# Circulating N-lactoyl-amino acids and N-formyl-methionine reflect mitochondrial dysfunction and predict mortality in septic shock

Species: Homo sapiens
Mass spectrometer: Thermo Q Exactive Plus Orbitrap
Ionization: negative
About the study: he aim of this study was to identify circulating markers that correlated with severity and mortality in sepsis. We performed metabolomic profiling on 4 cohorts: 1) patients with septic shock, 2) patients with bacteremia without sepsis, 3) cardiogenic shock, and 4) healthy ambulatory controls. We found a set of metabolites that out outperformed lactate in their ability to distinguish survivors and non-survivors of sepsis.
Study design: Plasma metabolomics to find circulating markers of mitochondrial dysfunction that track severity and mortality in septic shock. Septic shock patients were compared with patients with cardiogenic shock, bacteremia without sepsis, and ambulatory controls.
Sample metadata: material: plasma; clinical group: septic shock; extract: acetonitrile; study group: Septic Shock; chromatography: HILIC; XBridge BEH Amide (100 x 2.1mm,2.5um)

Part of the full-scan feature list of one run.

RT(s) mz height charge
480 285.155 6.4e4 -
480 413.023 6.2e4 -
480 359.093 6.0e4 -
480 419.114 5.6e4 -
480 235.079 4.4e4 -
480 353.084 3.9e4 -
482 145.062 6.5e5 -
482 327.176 2.3e5 1
482 337.111 1.8e5 1
482 131.077 9.2e4 -
482 171.075 7.8e4 -
482 105.047 6.1e4 -
482 258.082 5.3e4 -
482 211.060 4.7e4 -
482 221.031 4.1e4 -
482 107.025 3.4e4 -
483 293.063 5.6e5 1
483 305.048 4.8e5 -
483 195.086 4.8e5 1
483 195.051 2.3e5 -
483 467.175 1.9e5 -
483 489.157 1.4e5 -
483 216.135 7.3e4 -
483 409.180 6.0e4 -
483 581.349 5.6e4 -
483 317.084 5.3e4 -
483 311.146 5.0e4 -
483 685.250 4.3e4 -
483 306.047 4.2e4 -
483 505.131 4.1e4 -
483 533.204 4.1e4 -
483 473.183 3.9e4 -
483 717.421 3.8e4 -
483 294.179 3.8e4 -
483 105.019 3.6e4 -
483 511.138 3.4e4 -
483 647.295 3.3e4 -
483 317.166 3.2e4 -
483 587.134 3.1e4 -
484 347.216 7.9e5 1
484 521.328 6.1e5 1
484 271.081 4.9e5 -
484 174.102 2.7e5 1
484 156.078 2.4e5 1
484 451.201 2.1e5 1
484 565.292 1.6e5 1
484 619.305 1.4e5 1
484 385.172 1.2e5 -
484 543.310 1.2e5 1
484 695.439 1.0e5 1
484 641.287 6.8e4 -
484 391.180 6.2e4 -
484 557.305 5.9e4 -
484 663.269 5.8e4 -
484 144.067 5.0e4 -
484 581.266 4.3e4 -
484 184.994 3.4e4 -
485 445.193 1.9e5 1
485 299.074 8.5e4 -
485 178.059 8.3e4 -
485 113.036 6.9e4 -
485 383.193 5.5e4 -
485 209.081 5.2e4 -
485 185.076 4.8e4 -
485 175.072 4.8e4 -
485 565.152 4.6e4 -
486 94.981 7.4e5 -
486 132.080 1.2e5 -
486 104.036 1.2e5 -
486 127.051 6.0e4 -
486 347.070 5.7e4 -
486 487.177 4.5e4 -
486 543.170 3.7e4 -
488 145.062 6.8e5 1
488 97.041 2.4e5 -
488 107.046 1.3e5 -
488 145.156 1.2e5 -
488 131.087 9.1e4 -
488 189.124 7.9e4 -
488 173.111 7.8e4 -
488 309.037 7.3e4 -
488 361.111 6.9e4 -
488 231.063 6.9e4 -
488 131.132 5.2e4 -
488 667.434 4.3e4 -
488 127.015 3.9e4 -
488 493.322 3.7e4 -
488 268.130 3.7e4 -
488 272.085 3.4e4 -
488 192.088 3.3e4 -
489 146.095 3.0e5 -
489 173.094 7.0e4 -
489 357.166 4.2e4 -
489 171.066 3.9e4 -
489 241.119 3.1e4 -
490 341.192 4.3e5 1
490 313.089 2.0e5 -
490 331.100 1.3e5 -
490 325.162 1.2e5 1
490 461.151 8.2e4 -
490 230.076 4.4e4 -
490 537.285 3.9e4 -
490 363.174 3.9e4 -
490 291.204 3.3e4 -
491 118.051 1.8e5 -
491 155.046 1.2e5 -
491 391.040 1.2e5 -
491 423.195 1.1e5 -
491 241.086 7.3e4 -
491 331.182 6.9e4 -
491 186.077 5.4e4 -
491 343.100 5.3e4 -
491 105.047 5.1e4 -
491 333.079 4.9e4 -
491 115.921 4.9e4 -
491 95.980 4.5e4 -
491 147.041 3.6e4 -
492 73.030 5.4e5 -
492 145.092 2.7e5 -
492 185.091 2.6e5 -
492 313.186 2.6e5 1
492 293.176 1.9e5 -
492 131.035 8.1e4 -
492 203.057 3.6e4 -
492 143.083 3.2e4 -
494 94.981 6.9e5 -
494 299.170 1.1e5 -
494 267.094 1.1e5 -
494 243.075 6.2e4 -
494 247.166 5.3e4 -
494 439.169 4.3e4 -
494 193.035 4.1e4 -
494 178.072 3.7e4 -
495 119.035 6.7e5 -
495 265.057 3.3e5 1
495 227.101 2.4e5 1
495 146.046 1.4e5 -
495 229.080 6.6e4 -
495 385.016 5.8e4 -
495 123.902 4.4e4 -
495 283.133 3.5e4 -
495 258.182 3.1e4 -
496 182.032 4.3e5 -
496 397.040 5.9e4 -
496 281.031 4.5e4 -
496 319.027 3.5e4 -
497 347.060 9.6e4 -
497 72.993 8.9e4 -
497 309.105 4.2e4 -
497 112.015 4.1e4 -
497 349.097 3.2e4 -
498 251.041 8.4e4 -
498 131.035 8.3e4 -
500 161.093 8.8e4 -
500 253.078 3.2e4 -
503 201.027 3.1e4 -
512 198.918 5.1e4 -
512 213.002 3.5e4 -
513 176.936 6.5e4 -
513 455.007 3.2e4 -
515 216.928 1.9e5 -
515 173.129 1.3e5 -
515 191.011 8.1e4 -
515 411.043 5.9e4 -
515 433.025 5.0e4 -
515 357.029 4.5e4 -
517 335.048 1.1e5 -
517 200.955 6.4e4 -
520 314.905 5.1e4 -
521 336.888 4.6e4 -
523 194.946 1.5e5 -
525 118.952 5.9e4 -
529 191.107 4.7e4 -
530 351.012 4.5e4 -
530 180.952 3.6e4 -
534 191.011 1.1e5 -
534 191.027 1.0e5 -
535 196.984 4.6e4 -
535 190.931 4.1e4 -
539 111.009 9.1e5 -
539 191.107 4.8e4 -
540 465.990 6.1e4 -
540 191.110 3.1e4 -
541 193.024 2.2e5 -
541 567.939 5.0e4 -
541 105.047 4.6e4 -
541 103.920 3.6e4 -
542 343.978 1.0e5 -
542 190.932 3.9e4 -
542 86.001 3.1e4 -
544 372.971 3.4e4 -
545 463.954 2.1e5 1
546 583.913 5.9e4 -
546 293.997 3.5e4 -
547 300.005 5.9e4 -
547 688.997 4.5e4 -
549 342.000 1.0e6 -
549 116.929 6.6e5 -
551 112.012 5.4e4 -
553 191.012 9.5e4 -
